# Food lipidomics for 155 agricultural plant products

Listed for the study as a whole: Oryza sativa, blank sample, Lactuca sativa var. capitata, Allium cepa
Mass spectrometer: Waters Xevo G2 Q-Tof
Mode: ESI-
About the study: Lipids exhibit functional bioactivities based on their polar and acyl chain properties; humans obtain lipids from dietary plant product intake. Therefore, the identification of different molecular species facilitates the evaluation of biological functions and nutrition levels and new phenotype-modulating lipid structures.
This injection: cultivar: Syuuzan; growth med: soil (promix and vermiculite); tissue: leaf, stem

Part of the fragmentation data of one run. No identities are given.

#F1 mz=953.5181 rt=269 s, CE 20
MZ <- c(953.5172, 951.5154, 555.1888, 556.1917, 557.1920, 541.1705, 540.1666, 554.1830, 906.5126, 628.2119, 627.2104, 907.5157, 542.1703, 626.2055, 629.2156, 905.5079, 908.5223, 558.1922)
intensity <- c(100, 52, 42, 40, 22, 18, 17, 16, 12, 11, 11, 9, 9, 8, 5, 5, 5, 5)

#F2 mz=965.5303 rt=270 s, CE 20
MZ <- c(965.5264, 555.1890, 554.1840, 556.1979, 540.1682, 905.5025, 627.2087, 626.2031, 542.1747, 541.1840, 557.1872, 628.2056, 907.4281, 551.1988, 905.5716, 541.1544, 906.5287, 568.1975)
intensity <- c(100, 40, 18, 17, 16, 12, 12, 10, 6, 6, 4, 4, 3, 3, 3, 3, 3, 3)

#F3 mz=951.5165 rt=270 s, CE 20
MZ <- c(951.5140, 555.1890, 556.1922, 540.1679, 554.1835, 905.5100, 627.2108, 626.2050, 541.1694, 906.5150, 557.1919, 907.5192, 628.2144, 553.1747, 542.1690, 551.1958, 908.5326, 497.1838)
intensity <- c(100, 37, 17, 17, 13, 10, 9, 8, 8, 7, 7, 5, 5, 4, 3, 2, 2, 2)

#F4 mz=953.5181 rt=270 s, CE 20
MZ <- c(953.5181, 951.5157, 555.1887, 556.1919, 557.1926, 540.1666, 541.1692, 554.1832, 906.5117, 627.2054, 628.2126, 907.5132, 542.1703, 626.2043, 629.2107, 558.1930, 908.5190, 905.5073)
intensity <- c(100, 58, 42, 38, 21, 18, 17, 15, 12, 12, 12, 9, 9, 6, 6, 5, 5, 4)

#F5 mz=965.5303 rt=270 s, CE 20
MZ <- c(965.5314, 555.1893, 554.1862, 540.1674, 556.1902, 905.5173, 627.2064, 557.1827, 541.1702, 626.2064, 906.5062, 497.1935, 569.2137, 553.1808, 905.4349, 628.2034, 483.1609, 541.1168)
intensity <- c(100, 48, 27, 17, 13, 11, 9, 6, 6, 6, 6, 4, 3, 3, 3, 3, 3, 2)

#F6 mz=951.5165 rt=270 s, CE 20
MZ <- c(951.5150, 555.1895, 556.1920, 540.1678, 554.1811, 905.5092, 626.2038, 627.2118, 557.1931, 541.1707, 906.5149, 628.2142, 907.5163, 553.1763, 542.1699, 551.2002, 629.2183, 497.1803)
intensity <- c(100, 36, 17, 15, 14, 9, 9, 9, 7, 7, 7, 6, 5, 3, 3, 2, 2, 2)

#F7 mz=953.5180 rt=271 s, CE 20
MZ <- c(953.5191, 951.5168, 555.1890, 556.1915, 557.1931, 540.1679, 541.1724, 554.1827, 627.2094, 906.5140, 628.2108, 542.1693, 907.5130, 626.2062, 629.2167, 908.5134, 905.5114, 558.1960)
intensity <- c(100, 49, 42, 38, 19, 17, 16, 13, 12, 11, 10, 9, 9, 6, 6, 5, 5, 5)

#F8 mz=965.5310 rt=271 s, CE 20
MZ <- c(965.5297, 555.1931, 540.1660, 556.1982, 627.2048, 905.5192, 626.2325, 557.1828, 554.1861, 497.1966, 626.1852, 907.5229, 628.2136, 570.2770, 906.5295, 541.1674, 907.4800, 596.2019)
intensity <- c(100, 27, 20, 12, 8, 7, 7, 7, 7, 7, 6, 4, 4, 3, 3, 2, 2, 2)

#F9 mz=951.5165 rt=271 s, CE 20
MZ <- c(951.5155, 555.1902, 556.1931, 540.1674, 554.1833, 905.5079, 627.2098, 541.1707, 626.2068, 906.5140, 557.1924, 628.2122, 907.5181, 542.1691, 553.1810, 551.1946, 629.2190, 497.1777)
intensity <- c(100, 35, 17, 16, 14, 9, 9, 8, 7, 7, 6, 5, 5, 3, 3, 2, 2, 1)

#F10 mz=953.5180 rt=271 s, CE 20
MZ <- c(953.5196, 951.5156, 555.1901, 556.1924, 557.1916, 540.1655, 541.1683, 554.1813, 627.2073, 906.5145, 628.2126, 907.5177, 542.1680, 629.2161, 908.5210, 626.2032, 558.1970, 553.1837)
intensity <- c(100, 51, 40, 36, 19, 16, 16, 13, 13, 12, 10, 10, 7, 6, 6, 6, 6, 5)

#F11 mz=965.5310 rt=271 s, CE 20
MZ <- c(965.5319, 555.1962, 540.1842, 556.1873, 626.2046, 554.1797, 627.1859, 905.5262, 628.2150, 497.1944, 554.2111, 541.1776, 557.1879, 552.1873, 542.1708, 627.2247, 906.5123, 695.1808)
intensity <- c(100, 28, 22, 14, 11, 9, 8, 7, 7, 6, 6, 5, 5, 5, 4, 4, 3, 2)

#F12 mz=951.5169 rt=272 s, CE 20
MZ <- c(951.5182, 555.1918, 556.1937, 540.1686, 554.1826, 905.5097, 627.2111, 626.2040, 557.1978, 906.5157, 541.1682, 628.2160, 907.5204, 542.1687, 553.1825, 551.1960, 629.2239, 497.1878)
intensity <- c(100, 37, 19, 16, 14, 10, 8, 8, 7, 7, 6, 5, 5, 3, 3, 2, 2, 2)

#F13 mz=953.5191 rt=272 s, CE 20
MZ <- c(953.5217, 951.5173, 555.1902, 556.1938, 557.1948, 540.1678, 541.1699, 906.5169, 554.1833, 627.2083, 907.5207, 628.2104, 542.1708, 626.2051, 908.5232, 629.2179, 905.5107, 553.1812)
intensity <- c(100, 51, 40, 38, 22, 16, 15, 13, 13, 11, 10, 9, 9, 6, 6, 5, 5, 4)

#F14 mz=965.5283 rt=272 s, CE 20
MZ <- c(965.5344, 555.1895, 540.1688, 554.1878, 556.2134, 905.5047, 541.1704, 556.1690, 626.1989, 906.5179, 553.1829, 628.2170, 542.1664, 497.1948, 627.1990, 687.2237, 610.2178, 482.1600)
intensity <- c(100, 33, 15, 10, 10, 9, 9, 8, 7, 7, 7, 5, 5, 4, 4, 4, 4, 2)

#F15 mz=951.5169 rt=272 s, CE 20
MZ <- c(951.5147, 555.1899, 556.1920, 540.1681, 554.1813, 905.5096, 541.1700, 627.2104, 626.2048, 906.5156, 557.1907, 628.2135, 907.5132, 542.1713, 553.1784, 551.1966, 497.1801, 629.2141)
intensity <- c(100, 36, 16, 15, 12, 9, 8, 8, 8, 7, 6, 5, 4, 3, 3, 2, 2, 2)

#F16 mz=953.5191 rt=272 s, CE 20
MZ <- c(953.5209, 951.5177, 555.1899, 556.1929, 557.1927, 541.1718, 540.1687, 906.5161, 627.2085, 554.1813, 628.2109, 907.5187, 542.1708, 626.2039, 629.2236, 558.1965, 905.5084, 908.5278)
intensity <- c(100, 52, 36, 35, 18, 17, 15, 13, 12, 12, 11, 10, 9, 6, 6, 5, 5, 4)

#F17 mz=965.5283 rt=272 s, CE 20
MZ <- c(965.5225, 555.1784, 905.5186, 556.1939, 540.1680, 554.1858, 555.2219, 627.2119, 497.1833, 906.5084, 541.1827, 613.1600, 654.1473, 542.1731, 557.1860, 553.1769, 540.2416, 468.1517)
intensity <- c(100, 18, 14, 12, 11, 9, 8, 8, 6, 6, 4, 4, 3, 3, 3, 3, 2, 2)

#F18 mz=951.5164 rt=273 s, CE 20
MZ <- c(951.5194, 555.1907, 556.1930, 540.1687, 554.1843, 905.5090, 627.2101, 626.2058, 541.1686, 906.5175, 557.1882, 628.2126, 907.5197, 553.1848, 542.1689, 497.1858, 551.1932, 629.2231)
intensity <- c(100, 40, 20, 16, 14, 10, 10, 9, 9, 7, 6, 5, 5, 3, 3, 2, 2, 2)

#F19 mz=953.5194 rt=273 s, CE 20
MZ <- c(953.5217, 951.5149, 555.1891, 556.1912, 557.1937, 540.1661, 541.1722, 554.1842, 627.2058, 628.2137, 906.5104, 542.1667, 907.5183, 626.2075, 629.2109, 908.5186, 558.1961, 905.5071)
intensity <- c(100, 47, 39, 37, 21, 16, 15, 13, 13, 11, 10, 10, 8, 6, 6, 6, 5, 5)

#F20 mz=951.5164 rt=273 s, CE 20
MZ <- c(951.5161, 555.1925, 556.1949, 540.1681, 554.1865, 626.2059, 905.5123, 906.5110, 627.2092, 541.1707, 557.1876, 907.5229, 628.2111, 553.1801, 542.1678, 908.5300, 629.2246, 551.2032)
intensity <- c(100, 35, 18, 16, 11, 10, 9, 7, 7, 7, 7, 5, 4, 3, 2, 2, 1, 1)

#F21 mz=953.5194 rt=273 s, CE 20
MZ <- c(953.5176, 951.5193, 555.1884, 556.1914, 557.1933, 541.1693, 540.1704, 628.2133, 554.1847, 906.5229, 627.2083, 542.1677, 907.5101, 908.5191, 629.2067, 905.5076, 558.1990, 626.2056)
intensity <- c(100, 52, 40, 35, 20, 13, 13, 12, 11, 11, 9, 9, 8, 6, 5, 5, 5, 5)

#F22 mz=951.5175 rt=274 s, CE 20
MZ <- c(951.5162, 555.1909, 556.1937, 540.1647, 554.1801, 905.5137, 626.2097, 627.2071, 557.1881, 628.2083, 906.5117, 541.1697, 907.5155, 629.2129, 553.1848, 542.1694, 908.5280, 553.1515)
intensity <- c(100, 38, 20, 15, 13, 11, 8, 7, 7, 6, 6, 5, 3, 3, 3, 2, 2, 1)

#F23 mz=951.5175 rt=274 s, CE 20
MZ <- c(951.5184, 555.1912, 556.1940, 540.1666, 554.1804, 541.1663, 627.2162, 905.5137, 626.2020, 557.1927, 906.5190, 907.5245, 628.2108, 542.1697, 553.1680, 629.2236, 628.2434, 905.6569)
intensity <- c(100, 31, 18, 13, 11, 8, 7, 6, 6, 5, 4, 3, 3, 3, 2, 1, 1, 1)

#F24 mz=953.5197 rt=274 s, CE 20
MZ <- c(953.5211, 951.5220, 555.1894, 556.1907, 557.1992, 540.1678, 627.2130, 541.1729, 906.5068, 554.1809, 628.2139, 542.1685, 907.5129, 626.2089, 558.1929, 905.5145, 553.1934, 908.5505)
intensity <- c(100, 46, 40, 36, 20, 15, 14, 13, 12, 12, 11, 10, 9, 7, 5, 4, 4, 4)

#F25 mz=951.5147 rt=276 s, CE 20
MZ <- c(951.5207, 555.1796, 554.1824, 551.1354, 556.2048, 540.1854, 557.1990, 906.4973, 908.4977, 541.1802, 539.9658, 551.1920, 905.5278, 626.1924, 628.2150, 627.1857, 907.5448, 907.4938)
intensity <- c(100, 22, 18, 16, 16, 13, 11, 11, 10, 9, 9, 6, 6, 5, 5, 4, 3, 3)

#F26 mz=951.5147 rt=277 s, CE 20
MZ <- c(951.5214, 555.1812, 540.1619, 556.1884, 626.2194, 554.1578, 541.1709, 906.5272, 556.2111, 628.2375, 628.1475, 554.2000, 907.5234, 595.1827, 905.4612, 907.5667, 905.5135, 627.2125)
intensity <- c(100, 33, 22, 19, 12, 10, 10, 9, 7, 7, 6, 6, 5, 5, 5, 5, 5, 5)

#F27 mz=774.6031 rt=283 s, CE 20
MZ <- c(774.6033, 110.9853, 283.2575, 286.2695)
intensity <- c(100, 50, 3, 2)

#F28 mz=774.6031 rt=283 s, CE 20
MZ <- c(774.6036, 110.9852, 390.2473, 283.2675)
intensity <- c(100, 52, 2, 2)

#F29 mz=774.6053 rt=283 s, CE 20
MZ <- c(774.6057, 110.9853, 276.2013, 390.2446)
intensity <- c(100, 49, 1, 1)

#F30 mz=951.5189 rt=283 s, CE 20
MZ <- c(951.5163, 555.1902, 540.1656, 556.1818, 554.1754, 541.1708, 627.2074, 905.5029, 626.1990, 906.5129, 557.1922, 628.2128, 907.4947, 542.1637, 612.0045, 908.5399, 609.1893, 501.5557)
intensity <- c(100, 35, 25, 18, 11, 11, 10, 10, 9, 8, 6, 5, 4, 3, 3, 2, 2, 2)

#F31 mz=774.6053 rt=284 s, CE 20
MZ <- c(774.6050, 110.9852, 283.2608, 111.9886)
intensity <- c(100, 48, 2, 2)

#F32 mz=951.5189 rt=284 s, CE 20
MZ <- c(951.5154, 555.1899, 556.1931, 540.1694, 554.1836, 541.1678, 905.5062, 557.1904, 626.2115, 906.5142, 627.2031, 628.2121, 907.5144, 551.1688, 555.1288, 553.1667, 542.1594, 569.1949)
intensity <- c(100, 39, 19, 17, 11, 10, 9, 8, 7, 7, 7, 5, 4, 3, 3, 2, 2, 2)

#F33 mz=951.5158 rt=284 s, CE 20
MZ <- c(951.5154, 555.1885, 540.1671, 556.1888, 554.1847, 627.2120, 541.1681, 905.5053, 906.5070, 626.1986, 557.1924, 628.2186, 907.5142, 542.1707, 553.1777, 556.2355, 551.1951, 550.1856)
intensity <- c(100, 39, 17, 17, 14, 10, 9, 8, 8, 8, 6, 3, 3, 3, 3, 2, 2, 2)

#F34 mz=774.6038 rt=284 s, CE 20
MZ <- c(774.6029, 110.9853, 111.9926, 127.0785)
intensity <- c(100, 41, 1, 1)

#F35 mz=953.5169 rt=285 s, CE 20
MZ <- c(953.5187, 951.5146, 556.1963, 555.1860, 540.1619, 541.1751, 557.1920, 554.1791, 628.2133, 907.5214, 542.1654, 626.2020, 627.2096, 906.5139, 558.1955, 908.5291, 543.1601, 629.2209)
intensity <- c(100, 61, 41, 38, 18, 17, 16, 13, 12, 10, 10, 9, 9, 8, 6, 6, 4, 4)

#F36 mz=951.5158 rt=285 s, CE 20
MZ <- c(951.5175, 555.1924, 540.1701, 556.1984, 554.1813, 626.2081, 905.5122, 557.1943, 627.2144, 541.1731, 906.5167, 628.2205, 907.5174, 542.1736, 569.2059, 553.1728, 908.5267, 482.1619)
intensity <- c(100, 40, 17, 15, 12, 9, 9, 8, 7, 6, 6, 5, 4, 2, 2, 2, 2, 1)

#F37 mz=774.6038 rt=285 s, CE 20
MZ <- c(774.6059, 110.9857, 111.0974, 111.9836, 762.1401)
intensity <- c(100, 39, 1, 1, 1)

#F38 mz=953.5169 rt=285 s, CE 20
MZ <- c(953.5189, 951.5137, 555.1878, 556.1887, 541.1680, 557.1918, 540.1694, 906.5135, 627.2040, 554.1852, 907.5036, 626.2106, 542.1683, 558.1984, 628.2166, 629.2106, 908.5409, 553.1756)
intensity <- c(100, 49, 43, 39, 19, 19, 15, 11, 10, 9, 8, 8, 6, 6, 6, 5, 3, 3)

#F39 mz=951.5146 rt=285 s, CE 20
MZ <- c(951.5164, 555.1898, 540.1685, 556.1926, 554.1791, 541.1688, 627.2116, 626.2031, 905.5070, 557.1904, 906.5106, 907.5106, 628.2070, 542.1645, 553.1821, 569.2050, 629.2142, 570.1951)
intensity <- c(100, 37, 18, 16, 11, 9, 8, 8, 7, 6, 6, 5, 4, 3, 2, 2, 2, 1)

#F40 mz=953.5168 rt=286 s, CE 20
MZ <- c(953.5200, 951.5126, 555.1891, 556.1904, 557.1887, 541.1693, 540.1647, 542.1672, 627.2100, 906.5098, 554.1852, 907.5110, 626.1995, 629.2123, 628.2040, 558.1988, 553.2029, 905.5117)
intensity <- c(100, 52, 44, 44, 21, 18, 16, 13, 12, 11, 10, 8, 6, 6, 5, 5, 5, 4)

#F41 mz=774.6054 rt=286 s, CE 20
MZ <- c(774.6029, 110.9855, 111.0603)
intensity <- c(100, 50, 1)

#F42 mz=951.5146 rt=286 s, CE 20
MZ <- c(951.5154, 555.1909, 540.1675, 556.1962, 554.1796, 905.5124, 627.2088, 626.2032, 541.1679, 907.5264, 906.5118, 628.2199, 557.1970, 542.1609, 553.1759, 551.1891, 550.1854, 497.1874)
intensity <- c(100, 40, 21, 17, 13, 8, 6, 6, 5, 5, 5, 4, 4, 4, 2, 2, 2, 2)

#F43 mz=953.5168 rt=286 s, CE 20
MZ <- c(953.5187, 951.5110, 555.1885, 556.1921, 540.1647, 557.1935, 541.1692, 906.5179, 554.1817, 542.1665, 627.2141, 907.5168, 628.2111, 908.5154, 905.5132, 626.2029, 558.1903, 629.1981)
intensity <- c(100, 50, 39, 34, 19, 17, 16, 11, 11, 11, 10, 9, 8, 6, 6, 6, 5, 4)

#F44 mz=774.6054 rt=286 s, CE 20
MZ <- c(774.6019, 110.9846, 383.3385, 390.2412, 111.0779)
intensity <- c(100, 43, 1, 1, 1)

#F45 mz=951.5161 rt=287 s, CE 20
MZ <- c(951.5165, 555.1910, 556.1937, 540.1671, 554.1828, 541.1696, 905.5113, 627.2085, 626.2070, 628.2107, 906.5156, 557.1946, 907.5117, 542.1730, 553.1710, 551.1993, 550.1727, 568.1918)
intensity <- c(100, 36, 18, 16, 10, 10, 8, 8, 8, 7, 6, 6, 4, 3, 3, 2, 2, 2)

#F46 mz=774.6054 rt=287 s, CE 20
MZ <- c(774.6080, 110.9853, 124.8369, 390.2473, 111.0985)
intensity <- c(100, 43, 3, 1, 1)

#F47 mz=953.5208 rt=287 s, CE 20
MZ <- c(953.5209, 951.5143, 555.1902, 556.1909, 557.1990, 541.1712, 540.1636, 554.1725, 626.2137, 554.1994, 907.5119, 906.5170, 628.2153, 905.5108, 542.1623, 627.2083, 558.1924, 553.1821)
intensity <- c(100, 51, 45, 44, 21, 20, 20, 12, 10, 10, 9, 9, 8, 8, 7, 7, 6, 6)

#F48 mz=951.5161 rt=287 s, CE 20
MZ <- c(951.5138, 555.1913, 556.1903, 540.1680, 554.1806, 906.5169, 541.1691, 626.2065, 905.5105, 627.2106, 907.5173, 557.1898, 628.2045, 569.2032, 553.1810, 542.1817, 627.1808, 613.1809)
intensity <- c(100, 34, 15, 13, 9, 7, 6, 6, 6, 5, 5, 5, 4, 2, 2, 2, 2, 2)

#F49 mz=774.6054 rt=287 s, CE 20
MZ <- c(774.6004, 110.9851)
intensity <- c(100, 44)

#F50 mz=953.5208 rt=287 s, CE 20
MZ <- c(953.5199, 951.5234, 555.1917, 556.1911, 540.1673, 557.1932, 627.2117, 542.1736, 554.1770, 906.5043, 541.1674, 907.5274, 553.1691, 628.2043, 905.4958, 569.2048, 908.5123, 548.7650)
intensity <- c(100, 53, 40, 33, 19, 15, 13, 13, 12, 12, 11, 11, 8, 6, 6, 5, 5, 5)

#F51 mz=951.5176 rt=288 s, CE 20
MZ <- c(951.5108, 555.1932, 556.1970, 540.1689, 554.1852, 905.5001, 557.1915, 906.5136, 627.2047, 626.2050, 541.1697, 907.5147, 569.1973, 628.2025, 542.1813, 908.5135, 542.9500, 906.5828)
intensity <- c(100, 46, 19, 16, 14, 10, 8, 6, 6, 5, 5, 5, 4, 3, 3, 3, 2, 2)

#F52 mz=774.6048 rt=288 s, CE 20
MZ <- c(774.6038, 110.9862, 282.2344)
intensity <- c(100, 54, 2)

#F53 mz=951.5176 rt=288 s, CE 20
MZ <- c(951.5151, 555.1884, 556.1981, 554.1862, 540.1723, 541.1730, 905.5099, 626.2120, 906.5317, 907.5196, 557.1901, 628.2081, 542.1688, 556.3865, 627.1896, 553.1811, 627.2234, 906.4869)
intensity <- c(100, 38, 21, 15, 14, 10, 10, 7, 7, 6, 6, 4, 4, 4, 3, 3, 2, 2)

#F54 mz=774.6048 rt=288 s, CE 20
MZ <- c(774.6058, 110.9857, 111.0823, 112.9848, 390.2409)
intensity <- c(100, 53, 2, 1, 1)

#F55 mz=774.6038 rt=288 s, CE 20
MZ <- c(774.6036, 110.9861, 111.9801, 410.2550)
intensity <- c(100, 65, 5, 2)

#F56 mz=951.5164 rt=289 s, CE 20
MZ <- c(951.5130, 555.1870, 556.1935, 540.1660, 905.5187, 906.4968, 554.1844, 541.1743, 626.2028, 907.5124, 557.1827, 628.2225, 627.2109, 497.1901, 567.2032, 596.2219, 541.1361, 551.1516)
intensity <- c(100, 33, 20, 11, 9, 9, 8, 8, 6, 5, 4, 4, 3, 3, 3, 2, 2, 2)

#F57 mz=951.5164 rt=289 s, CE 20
MZ <- c(951.5162, 555.1880, 540.1667, 556.1878, 627.1985, 626.1934, 905.5138, 628.2119, 541.1719, 554.1917, 557.1923, 906.5134, 553.1860, 553.6387, 499.1816, 907.5149, 552.1960, 569.2013)
intensity <- c(100, 39, 21, 11, 11, 10, 9, 9, 9, 6, 6, 5, 4, 4, 2, 2, 2, 2)

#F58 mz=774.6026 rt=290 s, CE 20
MZ <- c(774.6031, 110.9859, 524.0811, 390.2474, 351.3938, 662.7017, 373.7924, 376.2834, 346.2669, 481.7949, 643.9349)
intensity <- c(100, 49, 3, 2, 2, 1, 1, 1, 1, 1, 1)

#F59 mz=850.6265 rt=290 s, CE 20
MZ <- c(814.6446, 850.6203, 815.6397, 410.3643, 814.6070, 179.0576, 814.8574, 101.0232, 355.3289, 814.8018, 813.8726, 113.0263, 816.6844, 119.0315, 411.3759, 817.6893, 309.3042, 410.2929)
intensity <- c(100, 98, 77, 68, 33, 17, 11, 10, 8, 7, 7, 6, 6, 6, 6, 5, 5, 5)

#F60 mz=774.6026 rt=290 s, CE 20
MZ <- c(774.6058, 110.9846, 112.9904, 449.7402, 305.0830, 633.6782, 110.9448, 390.2594)
intensity <- c(100, 35, 3, 2, 2, 1, 1, 1)

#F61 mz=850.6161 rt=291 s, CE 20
MZ <- c(850.6251, 814.6363, 815.6566, 410.3697, 411.3673, 816.6537, 653.5887, 179.0545, 161.0452, 101.0205, 412.1784, 113.0233, 143.0387, 634.5914, 397.3510, 143.0310, 309.3122, 798.6526)
intensity <- c(100, 82, 78, 52, 44, 21, 14, 11, 9, 8, 7, 6, 6, 6, 5, 4, 4, 4)

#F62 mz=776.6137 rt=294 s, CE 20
MZ <- c(776.6227, 110.9848, 665.7274, 691.7343, 354.2661, 111.0970)
intensity <- c(100, 52, 2, 1, 1, 1)

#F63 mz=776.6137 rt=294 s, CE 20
MZ <- c(776.6190, 110.9863, 384.3576, 391.2266, 111.9849, 216.0660, 383.1139, 407.0199, 710.5012, 112.9870, 383.3586, 449.0078, 774.6094)
intensity <- c(100, 35, 2, 2, 2, 1, 1, 1, 1, 1, 1, 1, 1)

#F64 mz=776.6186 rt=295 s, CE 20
MZ <- c(776.6177, 110.9857, 392.2610, 283.2652, 383.3191, 282.2721, 162.8457, 438.3728)
intensity <- c(100, 37, 4, 3, 2, 2, 2, 1)

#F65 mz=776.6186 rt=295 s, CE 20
MZ <- c(776.6138, 110.9835, 111.9921, 283.2784, 106.1190, 525.0950, 304.8482)
intensity <- c(100, 33, 3, 1, 1, 1, 1)

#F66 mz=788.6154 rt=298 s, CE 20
MZ <- c(788.6235, 110.9859, 325.3971, 277.0812, 115.0885, 390.2275, 706.7209, 279.2097)
intensity <- c(100, 45, 3, 3, 1, 1, 1, 1)

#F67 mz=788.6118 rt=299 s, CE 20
MZ <- c(110.9862, 111.0445, 759.6131, 141.8571, 111.0285, 742.6489, 767.5797, 129.1093, 772.5956, 365.1699)
intensity <- c(100, 11, 5, 4, 3, 3, 3, 2, 2, 2)

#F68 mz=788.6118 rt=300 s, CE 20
MZ <- c(788.6169, 110.9839, 284.2487, 271.9090, 224.0667, 391.2477, 521.4441, 773.9524, 277.2175, 532.8298, 283.2618, 342.6893, 410.0820, 408.2475, 281.2446, 453.3929)
intensity <- c(100, 41, 4, 2, 2, 2, 2, 1, 1, 1, 1, 1, 1, 1, 1, 1)

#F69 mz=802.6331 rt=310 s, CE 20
MZ <- c(802.6328, 110.9852, 465.1407, 515.7556)
intensity <- c(100, 35, 1, 1)

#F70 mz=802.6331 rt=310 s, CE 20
MZ <- c(802.6299, 110.9849, 112.9869, 402.2379, 279.2283, 255.2402, 411.4039, 598.5472, 277.2148, 282.2483)
intensity <- c(100, 34, 2, 1, 1, 1, 1, 1, 1, 1)

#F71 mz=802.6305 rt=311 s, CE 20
MZ <- c(802.6323, 110.9837, 110.9901, 111.0853, 788.5349, 111.9902, 390.2334, 391.2489, 407.6534, 741.5297, 111.0485, 354.1153, 771.5879, 744.5496)
intensity <- c(100, 27, 9, 1, 1, 1, 1, 1, 1, 1, 1, 1, 1, 1)

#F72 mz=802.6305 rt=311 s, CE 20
MZ <- c(802.6295, 110.9851, 279.2354, 741.5105, 280.2409, 742.5648)
intensity <- c(100, 44, 2, 1, 1, 1)

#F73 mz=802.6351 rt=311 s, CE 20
MZ <- c(802.6337, 110.9851, 110.9918, 742.9008, 743.5408, 112.9915, 390.2444)
intensity <- c(100, 43, 15, 3, 1, 1, 1)

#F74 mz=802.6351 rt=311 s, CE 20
MZ <- c(802.6309, 110.9845, 481.3503, 365.3872, 111.9889, 744.5696)
intensity <- c(100, 39, 1, 1, 1, 1)
